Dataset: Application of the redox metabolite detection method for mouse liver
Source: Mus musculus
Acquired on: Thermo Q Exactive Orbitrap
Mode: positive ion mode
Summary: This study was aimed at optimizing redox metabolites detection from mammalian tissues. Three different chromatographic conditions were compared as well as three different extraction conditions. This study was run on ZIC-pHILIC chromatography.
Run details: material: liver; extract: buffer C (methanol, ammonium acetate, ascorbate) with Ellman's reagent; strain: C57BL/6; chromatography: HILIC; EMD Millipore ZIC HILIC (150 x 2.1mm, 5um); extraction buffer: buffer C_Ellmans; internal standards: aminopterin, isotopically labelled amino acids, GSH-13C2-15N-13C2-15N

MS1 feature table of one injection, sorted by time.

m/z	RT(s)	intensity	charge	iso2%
239.014	626	5.6e4	-	-
274.990	626	5.4e4	-	-
259.129	626	5.2e4	-	-
143.040	626	3.5e4	-	-
220.064	626	3.0e4	-	-
226.159	626	2.8e4	-	-
121.040	626	2.7e4	-	-
146.081	626	2.6e4	-	-
253.008	628	1.4e5	-	-
232.140	628	1.2e5	-	-
490.073	628	1.2e5	-	-
176.165	628	8.1e4	-	-
164.930	628	5.4e4	-	-
435.300	628	4.9e4	-	-
204.134	628	3.9e4	-	-
380.241	628	3.3e4	-	-
327.253	628	3.1e4	-	-
253.180	628	2.7e4	-	-
475.095	630	2.4e5	1	-
185.990	630	1.4e5	-	-
577.090	630	4.2e4	-	-
229.235	630	3.2e4	-	-
164.008	633	3.4e5	-	-
354.139	633	1.3e5	-	-
667.122	633	1.1e5	-	-
283.045	633	1.0e5	-	-
283.967	633	9.9e4	-	-
221.077	633	7.9e4	-	-
120.966	633	5.9e4	-	-
205.035	633	5.1e4	-	-
300.891	633	4.3e4	-	-
321.951	633	4.2e4	-	-
156.138	633	3.7e4	-	-
182.190	633	3.5e4	-	-
232.169	633	3.5e4	-	-
312.167	633	3.4e4	-	-
117.102	633	3.3e4	-	-
446.178	633	3.3e4	-	-
220.182	633	3.0e4	-	-
167.154	633	2.8e4	-	-
218.984	635	1.3e5	-	-
305.027	635	8.6e4	-	-
424.038	635	8.6e4	-	-
112.050	635	8.2e4	-	-
279.686	635	5.5e4	-	-
401.918	635	5.3e4	-	-
299.970	635	5.2e4	-	-
178.035	635	4.9e4	-	-
132.102	635	4.9e4	-	-
220.004	635	4.6e4	-	-
357.934	635	4.5e4	-	-
332.884	635	4.4e4	-	-
394.352	635	4.3e4	-	-
230.042	635	4.2e4	-	-
230.096	635	4.2e4	-	-
437.345	635	4.2e4	-	-
465.078	635	4.1e4	-	-
446.020	635	4.0e4	-	-
314.123	635	3.9e4	-	-
304.299	635	3.9e4	-	-
190.050	635	3.6e4	-	-
234.144	635	3.6e4	-	-
350.326	635	3.5e4	-	-
217.082	635	3.5e4	-	-
498.122	635	3.5e4	-	-
310.113	635	3.4e4	-	-
327.078	635	3.3e4	-	-
569.055	635	3.2e4	-	-
263.123	637	1.7e5	-	-
402.056	637	1.5e5	-	-
430.861	637	1.1e5	-	-
145.050	637	8.3e4	-	-
260.053	637	6.9e4	-	-
322.113	637	5.7e4	-	-
248.088	637	4.8e4	-	-
256.928	637	4.5e4	-	-
436.866	637	4.5e4	-	-
358.876	637	4.1e4	-	-
177.958	637	3.5e4	-	-
336.894	637	3.2e4	-	-
417.040	637	2.9e4	-	-
382.865	637	2.6e4	-	-
402.160	639	2.0e5	1	-
373.911	639	9.4e4	-	-
395.058	639	6.6e4	-	-
275.934	639	4.7e4	-	-
294.227	639	3.9e4	-	-
144.138	639	3.7e4	-	-
449.366	639	3.5e4	-	-
356.118	639	3.5e4	-	-
424.959	639	3.2e4	-	-
101.060	639	3.2e4	-	-
241.154	639	2.9e4	-	-
516.919	639	2.8e4	-	-
278.909	639	2.6e4	-	-
142.948	641	3.4e5	-	-
544.457	641	2.7e5	-	-
306.094	641	2.6e5	-	-
109.028	641	2.5e5	-	-
207.005	641	1.2e5	-	-
262.907	641	1.2e5	-	-
263.052	641	9.6e4	-	-
278.063	641	9.5e4	-	-
380.858	641	9.3e4	-	-
338.076	641	8.8e4	-	-
414.884	641	8.8e4	-	-
176.961	641	8.2e4	-	-
452.843	641	8.0e4	-	-
203.007	641	7.4e4	-	-
316.961	641	6.1e4	-	-
213.160	641	5.1e4	-	-
494.937	641	5.1e4	-	-
285.034	641	4.8e4	-	-
260.010	641	4.1e4	-	-
543.050	641	4.0e4	-	-
250.188	641	3.9e4	-	-
565.030	641	3.4e4	-	-
361.366	641	3.3e4	-	-
488.300	641	3.1e4	-	-
158.922	641	3.0e4	-	-
631.149	644	2.7e5	1	-
305.001	644	1.5e5	-	-
357.055	644	1.4e5	-	-
402.977	644	9.1e4	-	-
653.131	644	8.4e4	-	-
298.993	644	7.8e4	-	-
611.184	644	4.3e4	-	-
245.056	644	4.0e4	-	-
290.086	644	3.6e4	-	-
322.295	644	3.2e4	-	-
758.220	644	3.1e4	-	-
157.134	644	2.7e4	-	-
357.282	644	2.7e4	-	-
276.155	646	2.2e5	-	-
309.129	646	2.2e5	-	-
305.134	646	1.1e5	-	-
325.062	646	7.0e4	-	-
573.492	646	5.3e4	-	-
330.079	646	4.6e4	-	-
503.146	646	4.0e4	-	-
444.332	646	3.8e4	-	-
684.201	646	3.6e4	-	-
360.996	646	3.4e4	-	-
141.091	646	3.3e4	-	-
600.519	646	3.3e4	-	-
143.107	646	3.1e4	-	-
580.322	646	3.0e4	-	-
290.134	648	2.4e5	-	-
335.011	648	1.3e5	-	-
225.016	648	1.2e5	-	-
522.203	648	1.1e5	-	-
338.144	648	7.2e4	-	-
360.140	648	4.5e4	-	-
234.185	648	4.3e4	-	-
533.068	648	3.7e4	-	-
325.113	648	3.7e4	-	-
152.071	648	3.3e4	-	-
240.142	648	3.3e4	-	-
251.047	648	2.8e4	-	-
346.041	650	1.4e5	-	-
573.059	650	8.6e4	-	-
432.988	650	7.0e4	-	-
231.011	650	4.7e4	-	-
391.006	650	3.4e4	-	-
139.112	650	3.4e4	-	-
424.363	650	3.0e4	-	-
188.129	650	2.6e4	-	-
233.149	652	2.7e5	-	-
140.995	652	2.1e5	-	-
336.105	652	1.9e5	-	-
139.039	652	1.2e5	-	-
255.026	652	1.1e5	-	-
527.158	652	1.1e5	-	-
290.063	652	1.1e5	-	-
205.082	652	9.0e4	-	-
469.049	652	8.5e4	-	-
291.047	652	6.7e4	-	-
191.010	652	6.6e4	-	-
603.070	652	5.4e4	-	-
236.029	652	4.2e4	-	-
372.952	652	4.2e4	-	-
74.098	652	3.7e4	-	-
415.211	652	3.5e4	-	-
121.040	652	3.4e4	-	-
437.345	652	3.2e4	-	-
442.930	652	3.1e4	-	-
449.366	652	3.1e4	-	-
472.339	652	2.9e4	-	-
389.132	654	3.0e5	-	-
309.129	654	2.8e5	-	-
214.047	654	2.0e5	-	-
252.992	654	2.0e5	-	-
285.121	654	9.4e4	-	-
491.090	654	9.3e4	-	-
266.069	654	7.1e4	-	-
144.102	654	6.5e4	-	-
353.120	654	5.5e4	-	-
677.039	654	5.3e4	-	-
279.118	654	4.4e4	-	-
526.431	654	4.1e4	-	-
353.074	654	4.0e4	-	-
214.180	654	3.9e4	-	-
216.018	654	3.0e4	-	-
173.165	654	2.9e4	-	-
220.182	654	2.7e4	-	-
303.047	657	1.4e5	-	-
291.155	657	1.1e5	-	-
255.101	657	1.0e5	-	-
343.040	657	6.8e4	-	-
247.048	657	5.2e4	-	-
879.084	657	4.7e4	-	-
304.299	657	3.8e4	-	-
200.165	657	3.0e4	-	-
654.061	659	2.5e5	1	-
426.991	659	2.1e5	-	-
529.969	659	1.9e5	1	-
567.062	659	1.6e5	1	-
809.011	659	1.1e5	-	-
181.008	659	1.1e5	-	-
570.999	659	9.3e4	-	-
627.948	659	4.8e4	-	-
545.950	659	3.3e4	-	-
143.107	659	2.6e4	-	-
611.025	661	2.7e5	1	-
284.196	661	1.5e5	-	-
97.029	661	8.7e4	-	-
529.987	661	5.9e4	-	-
308.091	661	5.3e4	-	-
612.119	661	4.5e4	-	-
605.015	661	4.1e4	-	-
97.027	661	3.6e4	-	-
364.171	661	3.5e4	-	-
702.984	661	3.5e4	-	-
758.568	661	3.4e4	-	-
551.954	661	3.1e4	-	-
159.138	661	3.1e4	-	-
586.976	661	3.0e4	-	-
358.980	661	2.8e4	-	-
253.118	663	2.4e5	-	-
339.264	663	1.3e5	1	-
191.066	663	1.0e5	-	-
319.113	663	9.5e4	-	-
930.120	663	8.3e4	-	-
334.124	663	7.8e4	-	-
236.076	663	7.7e4	-	-
104.102	663	6.5e4	-	-
304.161	663	4.6e4	-	-
353.135	663	4.5e4	-	-
322.295	663	4.4e4	-	-
676.042	663	4.3e4	-	-
438.379	663	4.0e4	-	-
210.061	663	3.6e4	-	-
208.191	663	3.6e4	-	-
327.253	663	3.3e4	-	-
241.154	663	3.2e4	-	-
186.149	663	2.8e4	-	-
372.066	663	2.8e4	-	-
276.119	665	1.7e5	-	-
305.145	665	8.5e4	-	-
90.091	665	5.2e4	-	-
952.101	665	4.8e4	-	-
150.027	665	3.9e4	-	-
153.091	665	3.6e4	-	-
768.066	665	3.6e4	-	-
684.202	665	3.4e4	-	-
442.042	668	9.5e4	-	-
506.006	668	8.9e4	-	-
538.083	668	6.5e4	-	-
464.024	668	4.2e4	-	-
616.051	668	3.7e4	-	-
139.112	668	3.4e4	-	-
727.123	670	3.0e5	1	-
408.029	670	1.2e5	-	-
749.104	670	8.5e4	-	-
402.021	670	8.3e4	-	-
347.167	670	7.2e4	-	-
132.077	670	7.1e4	-	-
304.175	670	4.3e4	-	-
168.123	670	3.3e4	-	-
190.050	670	3.2e4	-	-
173.165	670	2.9e4	-	-
169.134	670	2.7e4	-	-
385.084	672	6.6e4	-	-
561.082	672	6.5e4	-	-
443.038	672	5.9e4	-	-
262.050	672	5.8e4	-	-
622.034	672	5.6e4	-	-
256.263	672	3.5e4	-	-
253.180	672	3.4e4	-	-
155.118	672	3.4e4	-	-
290.145	672	3.3e4	-	-
154.086	672	3.1e4	-	-
421.321	672	3.1e4	-	-
72.081	672	3.1e4	-	-
125.096	672	2.9e4	-	-
229.235	672	2.8e4	-	-
372.544	674	3.5e5	2	-
646.077	674	2.7e5	1	-
624.094	674	2.6e5	1	-
766.064	674	1.8e5	1	-
375.114	674	8.7e4	-	-
82.675	674	7.7e4	-	-
271.105	674	7.4e4	-	-
668.059	674	6.5e4	-	-
104.135	674	5.7e4	-	-
82.674	674	5.5e4	-	-
215.158	674	4.8e4	-	-
206.067	674	4.3e4	-	-
503.056	674	4.2e4	-	-
513.023	674	3.7e4	-	-
177.055	674	3.6e4	-	-
115.112	674	3.3e4	-	-
176.962	674	3.1e4	-	-
166.098	674	2.8e4	-	-
612.181	674	2.7e4	-	-
521.067	676	2.8e5	-	-
306.094	676	2.7e5	-	-
543.049	676	2.4e5	1	-
98.984	676	2.2e5	-	-
333.058	676	2.0e5	-	-
298.992	676	1.6e5	-	-
339.058	676	1.2e5	-	-
227.115	676	8.4e4	-	-
260.053	676	8.1e4	-	-
351.068	676	6.7e4	-	-
109.028	676	6.7e4	-	-
296.080	676	5.7e4	-	-
205.155	676	5.6e4	-	-
144.138	676	4.0e4	-	-
233.174	676	4.0e4	-	-
232.169	676	3.9e4	-	-
339.014	676	3.8e4	-	-
350.326	676	3.7e4	-	-
178.036	676	3.6e4	-	-
186.185	676	3.5e4	-	-
174.992	676	3.2e4	-	-
220.133	676	3.2e4	-	-
242.042	676	3.1e4	-	-
570.457	676	2.8e4	-	-
220.182	676	2.7e4	-	-
603.015	676	2.6e4	-	-
427.095	679	2.2e5	-	-
205.118	679	1.3e5	-	-
409.138	679	1.2e5	-	-
277.103	679	1.2e5	-	-
565.031	679	1.0e5	-	-
360.996	679	1.0e5	-	-
319.161	679	8.9e4	-	-
104.079	679	7.4e4	-	-
340.010	679	7.2e4	-	-
336.140	679	4.9e4	-	-
320.974	679	3.8e4	-	-
226.159	679	3.8e4	-	-
559.013	679	3.1e4	-	-
142.026	679	2.8e4	-	-
305.000	681	3.0e5	-	-
402.977	681	1.1e5	-	-
105.104	681	1.0e5	-	-
313.064	681	8.1e4	-	-
291.082	681	7.7e4	-	-
187.000	681	6.9e4	-	-
655.169	681	6.4e4	-	-
379.084	681	5.7e4	-	-
208.982	681	4.6e4	-	-
374.129	681	4.1e4	-	-
449.077	681	3.7e4	-	-
265.180	681	3.7e4	-	-
177.091	681	3.7e4	-	-
340.268	681	2.8e4	-	-
122.060	681	2.8e4	-	-
214.180	681	2.6e4	-	-
560.079	683	3.5e5	-	-
104.111	683	2.4e5	-	-
182.084	683	6.4e4	-	-
424.959	683	5.9e4	-	-
263.087	683	5.7e4	-	-
167.107	683	4.1e4	-	-
230.964	683	3.9e4	-	-
200.165	683	3.7e4	-	-
241.154	683	3.5e4	-	-
102.091	683	3.5e4	-	-
404.025	683	3.0e4	-	-
747.099	683	3.0e4	-	-
173.021	683	3.0e4	-	-
179.064	683	3.0e4	-	-
444.332	683	2.9e4	-	-
225.196	683	2.9e4	-	-
292.103	683	2.9e4	-	-
169.086	683	2.7e4	-	-
270.064	685	9.1e4	-	-
582.061	685	7.5e4	-	-
684.254	685	7.0e4	-	-
74.060	685	4.3e4	-	-
169.122	685	3.4e4	-	-
135.080	685	2.9e4	-	-
107.070	685	2.9e4	-	-
233.124	687	1.0e5	-	-
667.082	687	6.8e4	-	-
243.074	687	6.7e4	-	-
244.190	687	3.5e4	-	-
